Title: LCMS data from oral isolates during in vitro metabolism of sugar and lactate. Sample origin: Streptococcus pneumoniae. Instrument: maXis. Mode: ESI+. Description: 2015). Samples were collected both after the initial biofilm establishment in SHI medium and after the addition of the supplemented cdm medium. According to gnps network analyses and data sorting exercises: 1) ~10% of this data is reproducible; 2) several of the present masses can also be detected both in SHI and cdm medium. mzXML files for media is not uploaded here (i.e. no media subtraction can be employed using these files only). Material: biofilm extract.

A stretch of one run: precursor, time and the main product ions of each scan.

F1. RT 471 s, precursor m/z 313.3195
96.9353(112)
142.1576(123)
172.1715(315)
173.1701(194)
265.2551(205)
277.2284(121)
277.9477(117)
282.8969(97)
311.1769(134)
313.3181(999)

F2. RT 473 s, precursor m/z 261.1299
126.9632(105)
134.9219(85)
203.1350(110)
222.1901(92)
231.1486(108)
241.0316(89)
245.9977(103)
250.9512(140)
255.0412(114)
261.1310(999)

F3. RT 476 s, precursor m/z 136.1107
91.0527(118)
93.0673(103)
94.0800(129)
95.0865(133)
106.0662(122)
113.9641(101)
120.0796(126)
121.0857(178)
134.1013(129)
136.1111(999)

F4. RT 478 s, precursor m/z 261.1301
143.0915(138)
166.9105(112)
171.1202(116)
199.0230(88)
203.1365(164)
203.1561(105)
204.1744(118)
248.0370(111)
259.1658(85)
261.1278(999)

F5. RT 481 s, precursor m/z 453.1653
180.9609(73)
193.9541(69)
224.0656(93)
259.1929(68)
264.8888(84)
341.2485(95)
370.9954(91)
421.1667(75)
437.3006(72)
453.1667(999)

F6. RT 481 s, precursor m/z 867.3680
175.0450(87)
271.0659(73)
322.9990(75)
395.0087(84)
437.9251(87)
453.1641(999)
454.1713(307)
455.1671(205)
456.1647(77)
643.9821(80)

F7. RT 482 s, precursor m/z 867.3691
279.0104(102)
437.1910(121)
453.1664(999)
454.1723(116)
589.7645(112)
602.9696(113)
629.9333(85)
660.3989(94)
728.0886(96)
803.1417(99)

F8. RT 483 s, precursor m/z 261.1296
143.8807(119)
181.9959(125)
185.0696(136)
196.9648(147)
203.1398(350)
204.1404(103)
207.9629(101)
222.1750(125)
227.0848(101)
261.1318(999)

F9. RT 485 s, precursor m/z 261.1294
128.9827(130)
131.0022(140)
162.9184(135)
192.9686(119)
201.0526(117)
203.1479(169)
220.0235(123)
220.9396(128)
256.9581(128)
261.1322(999)

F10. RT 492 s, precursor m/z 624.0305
331.9515(54)
393.9719(59)
455.9885(41)
475.9935(85)
477.9893(74)
540.0037(136)
558.0167(47)
622.0295(999)
624.0312(57)

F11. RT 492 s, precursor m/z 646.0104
256.1516(105)
284.9390(81)
396.4143(86)
493.7731(90)
589.2330(96)
604.4269(101)
606.0916(92)
643.2047(110)
644.0081(999)
646.0193(136)

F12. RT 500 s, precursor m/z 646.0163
298.9415(54)
334.0624(55)
343.1261(54)
393.3926(90)
452.7760(53)
453.8947(58)
536.0258(52)
547.3371(51)
644.0095(999)
646.0211(105)

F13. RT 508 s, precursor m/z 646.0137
280.9985(84)
367.7899(66)
380.9554(133)
432.8628(81)
516.7706(72)
557.9058(89)
592.2077(69)
602.0461(88)
607.1846(79)
644.0079(999)

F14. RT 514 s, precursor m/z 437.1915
217.9267(162)
240.8833(125)
269.9465(133)
331.8835(142)
361.8675(142)
392.9468(145)
397.1716(130)
409.1574(128)
418.9072(164)
437.1922(999)

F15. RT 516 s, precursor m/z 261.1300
101.9582(170)
155.9999(136)
165.9092(145)
190.0080(150)
191.9497(134)
194.9420(122)
201.0215(154)
210.9670(249)
239.1104(161)
261.1277(999)

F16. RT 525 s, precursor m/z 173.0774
112.9572(75)
116.9323(148)
120.0214(95)
130.9648(126)
132.0002(90)
133.9250(79)
150.0180(99)
153.1347(75)
155.0097(104)
173.0761(999)

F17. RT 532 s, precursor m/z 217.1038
149.0299(90)
154.9453(44)
158.0950(103)
177.9296(70)
187.1193(70)
217.1032(999)

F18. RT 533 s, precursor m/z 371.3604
138.9719(131)
253.0521(144)
282.2792(999)
283.2812(122)
290.9843(133)
328.9964(135)
330.9921(142)
340.7744(135)
359.9920(131)
369.3439(122)

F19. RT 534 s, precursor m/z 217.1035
127.0126(116)
128.9873(75)
136.9267(98)
137.0245(91)
153.0437(96)
171.0864(93)
171.9622(108)
200.0887(99)
200.9850(96)
217.1029(999)

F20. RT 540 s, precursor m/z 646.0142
307.7806(56)
357.1429(104)
544.3845(56)
580.9959(50)
596.6574(49)
616.5037(53)
618.0564(45)
635.5403(49)
644.0104(999)
646.0074(50)

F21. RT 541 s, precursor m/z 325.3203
98.0830(29)
152.1388(32)
186.9587(34)
209.9161(29)
212.9431(34)
229.9247(30)
270.0478(32)
281.2968(114)
307.2990(31)
325.3206(999)

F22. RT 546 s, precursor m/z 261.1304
101.9461(100)
125.9873(115)
199.1466(100)
201.1090(100)
203.1378(115)
212.0119(100)
220.9337(115)
230.9731(127)
259.1097(127)
261.1307(999)

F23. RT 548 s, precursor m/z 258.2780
145.9025(120)
147.0080(180)
176.9116(107)
186.9206(118)
196.9228(145)
201.1061(107)
204.9333(109)
215.1123(118)
229.0564(107)
258.2771(999)

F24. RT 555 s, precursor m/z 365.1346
105.0683(139)
134.9981(118)
192.9078(127)
256.0560(154)
271.9218(123)
301.9047(116)
310.1910(152)
334.8705(125)
335.9603(120)
365.1366(999)

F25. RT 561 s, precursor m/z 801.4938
184.0691(208)
365.1497(107)
412.9567(105)
516.8296(115)
560.7631(111)
579.1557(130)
686.5632(107)
711.8970(115)
766.4190(120)
801.4988(999)

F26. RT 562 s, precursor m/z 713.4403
175.0345(44)
221.0106(55)
289.0050(43)
368.9359(48)
417.7835(47)
528.3538(50)
635.0888(50)
644.0024(52)
688.4627(43)
713.4430(999)

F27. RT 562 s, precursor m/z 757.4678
315.1602(186)
370.8038(155)
375.9455(139)
435.2388(157)
499.7437(186)
539.8895(176)
653.8583(142)
692.3167(147)
737.9817(139)
757.4685(999)

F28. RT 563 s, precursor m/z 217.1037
97.9924(68)
116.9689(51)
170.9250(56)
172.0535(66)
173.1098(121)
176.9964(50)
192.0050(100)
213.0797(69)
217.1056(999)

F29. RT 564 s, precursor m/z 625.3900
393.9697(101)
416.9647(102)
475.9940(118)
478.9886(82)
540.0029(198)
541.0065(80)
558.0276(111)
622.0247(928)
623.0308(575)
625.3915(999)

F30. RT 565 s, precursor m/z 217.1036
128.9465(71)
128.9985(116)
148.0984(73)
149.0518(64)
151.9376(67)
164.0941(114)
182.1059(97)
185.0316(100)
195.9103(78)
217.1036(999)

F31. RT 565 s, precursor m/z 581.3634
226.9498(34)
230.9519(37)
273.1441(34)
387.7368(37)
417.0720(37)
432.1097(36)
448.7787(37)
452.4416(46)
534.0003(50)
581.3633(999)

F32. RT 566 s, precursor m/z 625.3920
212.9111(72)
269.9472(73)
289.9438(78)
393.9695(105)
477.9860(109)
540.0013(141)
558.0162(131)
622.0257(999)
623.0284(471)
625.3896(200)

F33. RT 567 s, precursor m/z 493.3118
111.0467(52)
140.0744(55)
171.0639(58)
193.9152(56)
232.0844(68)
274.0789(60)
352.3895(53)
421.2401(77)
477.2564(59)
493.3141(999)

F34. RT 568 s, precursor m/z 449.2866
127.0393(69)
215.0859(78)
266.8976(65)
337.1847(94)
343.9523(65)
354.0315(74)
383.1571(65)
387.1450(69)
447.3460(70)
449.2886(999)

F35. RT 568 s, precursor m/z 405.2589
112.0452(117)
155.0715(86)
167.9225(120)
175.0449(88)
200.9424(90)
264.2769(129)
322.9273(117)
354.9683(104)
359.9956(116)
405.2580(999)

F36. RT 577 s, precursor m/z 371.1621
93.0712(134)
143.8758(125)
189.9613(127)
191.9773(138)
215.1852(158)
257.1144(150)
308.1543(162)
335.2956(247)
338.9912(162)
371.1616(999)

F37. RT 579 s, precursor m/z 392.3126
276.0496(180)
276.9762(189)
286.9414(234)
336.1062(201)
340.3704(198)
349.0055(174)
350.0324(165)
353.2233(162)
371.7664(195)
392.3105(999)

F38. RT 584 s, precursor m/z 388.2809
101.9501(110)
131.0022(108)
177.0042(103)
194.8725(103)
223.9732(122)
237.0773(101)
263.8985(122)
325.9278(185)
352.0944(118)
388.2806(999)

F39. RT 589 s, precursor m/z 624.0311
393.9692(47)
415.9705(58)
455.9776(56)
475.9910(58)
477.9899(66)
540.0046(129)
558.0177(47)
622.0286(999)

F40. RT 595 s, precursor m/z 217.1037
131.0341(64)
138.9532(58)
158.0925(60)
193.0018(112)
201.1513(58)
211.0277(60)
217.1032(999)

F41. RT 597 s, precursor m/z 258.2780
131.0888(65)
135.0027(73)
145.0144(91)
154.9328(102)
173.0757(76)
222.0058(94)
224.2742(91)
234.0259(77)
241.2743(75)
258.2773(999)

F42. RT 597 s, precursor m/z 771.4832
141.0490(115)
211.0132(124)
299.9539(115)
302.2090(104)
386.8358(93)
388.9407(117)
419.1677(91)
450.6609(93)
615.1257(91)
771.4881(999)

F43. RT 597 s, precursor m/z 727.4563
170.0959(109)
216.9200(110)
247.2540(109)
282.9938(93)
302.1640(110)
465.5569(100)
642.0744(98)
660.8130(98)
680.8906(105)
727.4543(999)

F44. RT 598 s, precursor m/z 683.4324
215.0947(84)
311.1873(79)
403.2831(84)
460.8836(79)
506.9234(89)
580.8519(117)
584.8399(79)
640.0890(83)
642.8866(88)
683.4341(999)

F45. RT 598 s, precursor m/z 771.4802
225.0946(68)
270.0053(66)
434.9689(65)
555.1358(73)
583.2816(75)
675.4227(75)
685.3694(75)
702.3706(66)
725.4272(83)
771.4860(999)

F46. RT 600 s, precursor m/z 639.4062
171.0615(96)
278.1135(89)
290.7942(117)
301.1513(97)
374.9005(135)
489.9859(91)
492.8978(99)
504.8867(102)
570.5661(94)
639.4072(999)

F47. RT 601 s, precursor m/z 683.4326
171.0681(26)
216.0825(31)
266.1699(25)
335.9713(24)
456.9315(24)
539.8987(27)
562.3383(30)
644.0171(25)
681.2543(25)
683.4334(999)

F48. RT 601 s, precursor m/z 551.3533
164.9263(99)
170.1531(99)
216.0913(107)
287.1370(134)
316.8017(115)
327.2310(210)
342.8682(109)
469.9647(134)
479.0340(111)
551.3527(999)

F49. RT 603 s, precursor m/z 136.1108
106.0621(103)
114.9969(151)
120.0771(149)
121.0876(528)
122.0816(139)
134.0928(166)
136.1118(999)

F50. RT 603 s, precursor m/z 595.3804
218.9178(66)
234.8823(94)
243.1229(68)
317.1667(66)
339.2918(67)
367.3389(66)
428.9217(81)
509.2686(143)
544.4355(67)
595.3796(999)

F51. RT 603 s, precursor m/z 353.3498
141.1010(101)
180.1025(96)
201.8916(112)
242.9666(77)
308.0635(81)
309.3243(136)
311.2892(102)
324.3213(75)
350.7067(75)
353.3519(999)

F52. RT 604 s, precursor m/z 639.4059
171.0663(25)
171.1046(25)
173.0077(26)
236.9703(25)
271.1447(27)
329.2456(28)
375.2024(25)
554.2982(27)
554.9344(26)
639.4061(999)

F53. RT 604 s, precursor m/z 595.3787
214.1793(45)
259.1066(43)
339.2882(48)
399.1613(42)
425.7785(51)
509.2748(66)
510.9421(45)
562.4518(50)
572.9695(45)
595.3798(999)

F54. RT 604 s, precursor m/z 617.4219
104.0610(472)
131.0729(590)
165.0943(488)
291.2241(677)
393.9693(503)
424.2522(551)
477.9763(503)
504.8198(456)
557.1598(999)
617.4272(959)

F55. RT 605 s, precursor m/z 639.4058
265.1773(28)
287.1472(37)
386.9848(31)
391.2050(37)
413.0498(46)
474.1723(32)
548.8610(29)
570.8325(38)
597.1439(33)
639.4092(999)

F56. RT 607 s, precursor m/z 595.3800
156.0781(32)
170.0917(26)
171.0629(40)
243.1177(43)
386.9338(27)
501.6676(27)
511.3470(27)
513.5140(30)
593.3321(31)
595.3813(999)

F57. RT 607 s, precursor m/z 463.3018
174.9108(124)
250.1542(140)
293.8636(129)
342.3598(150)
377.2015(168)
379.0584(122)
379.1514(129)
407.9167(124)
442.4642(154)
463.3013(999)

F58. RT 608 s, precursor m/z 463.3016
135.0005(82)
184.0745(102)
243.1156(82)
319.1583(112)
346.3707(106)
377.1943(93)
378.1986(82)
389.2549(81)
404.9196(88)
463.2993(999)

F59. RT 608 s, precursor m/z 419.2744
182.9179(83)
213.1203(81)
299.9403(68)
302.8876(68)
313.2129(117)
334.1752(87)
385.7368(123)
386.0887(86)
387.7407(117)
419.2784(999)

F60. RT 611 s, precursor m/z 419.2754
138.0281(53)
140.0745(53)
146.0925(70)
206.9595(51)
222.1691(67)
293.1404(52)
333.1662(57)
362.8904(56)
377.9960(57)
419.2768(999)

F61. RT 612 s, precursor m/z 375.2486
140.9167(83)
199.1495(102)
203.0216(81)
273.0784(91)
288.9307(84)
295.1871(77)
300.9201(75)
328.9388(77)
339.2260(77)
375.2496(999)

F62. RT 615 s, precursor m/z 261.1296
128.9872(105)
169.0981(87)
170.9588(83)
178.8920(76)
193.9902(91)
203.1341(102)
240.9513(81)
245.0963(77)
259.2825(278)
261.1301(999)

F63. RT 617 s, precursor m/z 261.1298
113.9663(41)
131.0797(77)
174.8950(57)
218.1235(71)
228.1507(71)
259.0072(60)
259.2811(128)
261.1299(999)

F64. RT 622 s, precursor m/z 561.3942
251.1372(149)
288.9171(144)
323.7614(110)
387.1765(110)
387.9562(121)
391.2127(117)
420.3585(124)
518.9130(117)
559.1430(137)
561.4018(999)

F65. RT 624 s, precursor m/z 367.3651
98.0830(140)
107.0854(146)
252.9668(128)
324.2092(123)
324.3246(151)
327.2256(229)
328.2316(153)
365.1376(165)
365.3514(144)
367.3674(999)

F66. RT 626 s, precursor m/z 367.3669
174.9135(70)
176.8905(70)
267.2328(85)
309.1230(89)
319.9340(77)
324.3182(227)
327.2333(108)
347.9097(81)
365.1156(107)
367.3660(999)

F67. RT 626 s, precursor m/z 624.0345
331.9514(52)
351.9602(86)
393.9697(65)
415.9670(61)
455.9919(67)
457.9828(64)
475.9995(50)
540.0071(139)
558.0193(66)
622.0292(999)

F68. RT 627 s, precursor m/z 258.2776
141.1578(95)
193.1539(81)
220.9279(75)
222.9321(90)
231.0972(85)
237.2277(86)
239.1320(83)
240.2783(81)
256.2680(75)
258.2786(999)

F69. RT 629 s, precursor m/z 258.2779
143.9952(81)
172.8847(64)
178.9931(64)
201.9312(67)
210.9584(106)
213.0448(89)
219.0445(75)
235.0318(55)
256.2618(80)
258.2772(999)

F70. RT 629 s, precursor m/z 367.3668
270.9218(71)
304.9695(94)
305.9016(69)
321.1133(69)
324.3232(130)
327.2279(162)
328.2319(69)
365.1315(85)
365.3019(70)
367.3658(999)

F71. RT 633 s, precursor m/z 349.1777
137.8925(102)
173.1177(97)
180.0981(108)
184.0664(112)
234.2179(110)
304.9189(119)
309.2035(166)
318.0038(115)
347.1602(113)
349.1808(999)

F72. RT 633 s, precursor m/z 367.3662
133.1017(82)
226.1749(80)
228.2259(87)
242.9294(76)
305.9365(104)
319.9446(86)
324.3270(104)
345.2679(79)
365.1375(105)
367.3672(999)

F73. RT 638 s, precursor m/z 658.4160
135.0027(525)
283.1880(706)
379.0504(646)
400.8766(494)
541.8380(504)
565.8644(484)
616.1663(999)
655.3367(787)
656.3337(555)
658.4102(686)

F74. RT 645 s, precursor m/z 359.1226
116.0509(379)
158.9245(135)
159.9247(167)
171.1230(151)
172.1143(506)
250.0568(149)
272.1059(144)
302.8844(142)
355.2164(132)
359.1253(999)

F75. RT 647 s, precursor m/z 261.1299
146.8779(41)
152.9452(49)
203.1396(139)
222.1841(52)
226.8780(48)
237.1512(52)
238.9478(48)
240.2661(59)
259.2792(99)
261.1300(999)

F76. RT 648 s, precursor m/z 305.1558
175.1479(126)
205.1084(93)
217.9708(110)
227.9044(100)
280.9354(124)
286.2240(97)
287.2418(106)
288.2546(108)
303.2724(122)
305.1569(999)

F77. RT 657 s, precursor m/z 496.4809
142.1575(103)
143.1597(124)
184.1683(201)
185.1809(90)
227.2104(320)
325.3229(431)
367.2561(98)
439.5138(95)
494.5639(188)
496.4858(999)

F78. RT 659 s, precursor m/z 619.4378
289.9457(267)
351.9580(265)
393.9701(341)
411.9875(292)
413.9721(537)
455.9858(524)
475.9909(532)
477.9897(999)
540.0074(633)
558.0163(564)

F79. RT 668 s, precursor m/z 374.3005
121.0637(82)
156.9485(78)
184.0718(81)
194.9644(75)
211.1724(97)
214.0453(84)
231.9209(79)
256.9933(75)
321.0028(97)
374.3021(999)

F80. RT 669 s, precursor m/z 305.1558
96.0867(105)
161.1320(144)
179.1023(105)
185.1318(107)
187.1656(111)
221.1527(103)
265.0704(115)
285.2079(97)
287.2282(107)
305.1558(999)

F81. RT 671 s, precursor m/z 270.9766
109.0993(109)
131.1040(114)
143.0867(79)
168.0980(75)
211.2045(284)
216.1703(79)
229.2151(999)
229.2553(71)
230.2211(320)
247.2243(341)

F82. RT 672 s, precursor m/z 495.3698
257.1931(433)
267.1614(515)
275.2079(349)
285.1763(717)
286.1742(293)
303.1819(999)
304.1852(282)
371.2946(556)
380.3062(325)
495.3759(409)

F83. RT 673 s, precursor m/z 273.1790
104.0753(48)
135.1162(47)
139.1152(51)
145.0265(48)
212.2122(53)
213.2077(46)
229.2114(73)
230.2192(295)
231.2208(65)
273.1797(999)

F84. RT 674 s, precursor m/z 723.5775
267.1224(91)
267.1623(144)
285.1751(252)
303.1831(348)
359.2263(91)
374.3008(999)
374.3932(94)
495.3642(386)
513.3899(182)
543.4902(91)

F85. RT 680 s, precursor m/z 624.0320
289.9434(50)
331.9506(55)
351.9587(58)
413.9814(45)
455.9843(66)
475.9917(77)
477.9886(61)
540.0043(156)
558.0141(77)
622.0293(999)

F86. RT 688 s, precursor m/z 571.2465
244.1594(85)
406.3226(82)
483.5708(86)
525.2444(196)
531.2605(999)
532.2661(355)
543.2551(172)
545.2395(83)
550.2697(133)
569.2455(91)

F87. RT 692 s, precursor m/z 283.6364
97.0667(551)
107.1060(573)
111.0804(529)
125.0932(455)
135.1218(463)
156.1418(433)
166.1684(455)
247.2415(543)
263.1202(470)
265.2534(999)

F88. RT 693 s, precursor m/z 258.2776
101.9522(143)
112.9847(84)
128.1477(80)
145.0192(105)
151.0093(155)
174.8555(137)
187.9588(137)
215.1736(125)
256.2599(100)
258.2791(999)

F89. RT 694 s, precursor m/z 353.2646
95.0853(212)
125.1286(115)
145.8929(115)
212.1422(117)
264.2737(132)
312.9099(122)
335.2936(222)
336.2977(161)
349.2955(128)
353.2657(999)

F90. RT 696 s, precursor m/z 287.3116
149.1319(115)
161.1273(137)
172.0770(141)
202.1405(119)
224.9304(148)
230.2538(128)
231.0789(115)
237.0897(152)
265.1416(115)
287.3118(999)

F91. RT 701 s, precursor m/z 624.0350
351.9581(64)
393.9725(43)
413.9743(58)
475.9945(46)
477.9896(53)
540.0045(159)
558.0133(42)
622.0281(999)
624.0378(49)

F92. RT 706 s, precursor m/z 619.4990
331.9521(365)
393.9679(403)
413.9786(567)
415.9744(314)
457.9821(296)
475.9913(446)
477.9903(557)
540.0081(999)
558.0184(504)
619.5007(353)

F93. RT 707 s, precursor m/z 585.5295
158.9596(50)
241.9194(42)
300.9685(42)
302.2162(42)
304.2602(999)
305.2621(231)
306.2636(132)
316.2885(46)
468.8439(46)

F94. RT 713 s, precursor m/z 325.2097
105.0643(94)
191.0217(86)
199.1607(117)
230.0485(125)
277.0933(95)
285.2843(104)
286.3103(240)
287.0393(109)
287.3091(113)
325.2115(999)

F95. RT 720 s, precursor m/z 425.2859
133.0742(37)
224.0092(46)
300.8511(33)
341.2378(37)
341.8814(41)
364.7545(32)
390.2885(51)
394.3646(49)
409.3814(33)
425.2852(999)

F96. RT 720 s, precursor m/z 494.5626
242.2880(94)
270.3209(87)
326.9954(135)
339.9926(82)
405.1481(94)
406.7802(96)
425.2760(92)
437.1969(94)
490.2065(109)
494.5651(999)

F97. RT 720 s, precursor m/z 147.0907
105.9597(64)
106.0007(68)
120.0842(63)
123.9655(154)
131.9597(64)
132.0712(63)
133.9596(77)
134.0950(91)
135.1035(999)
145.0744(74)

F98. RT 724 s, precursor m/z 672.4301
279.1967(207)
288.9172(142)
384.7838(174)
404.3593(144)
457.3275(191)
497.8105(180)
663.1537(147)
670.4412(174)
670.5992(177)
672.4300(999)

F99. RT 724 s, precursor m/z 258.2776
184.8801(138)
205.0428(169)
214.0803(183)
215.8925(158)
238.2343(115)
241.2759(121)
258.2769(999)

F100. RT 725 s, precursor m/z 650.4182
133.0857(79)
226.9439(93)
243.1467(79)
250.9198(73)
320.6784(76)
388.7722(93)
574.5715(87)
581.3369(82)
631.6182(76)
650.4205(999)
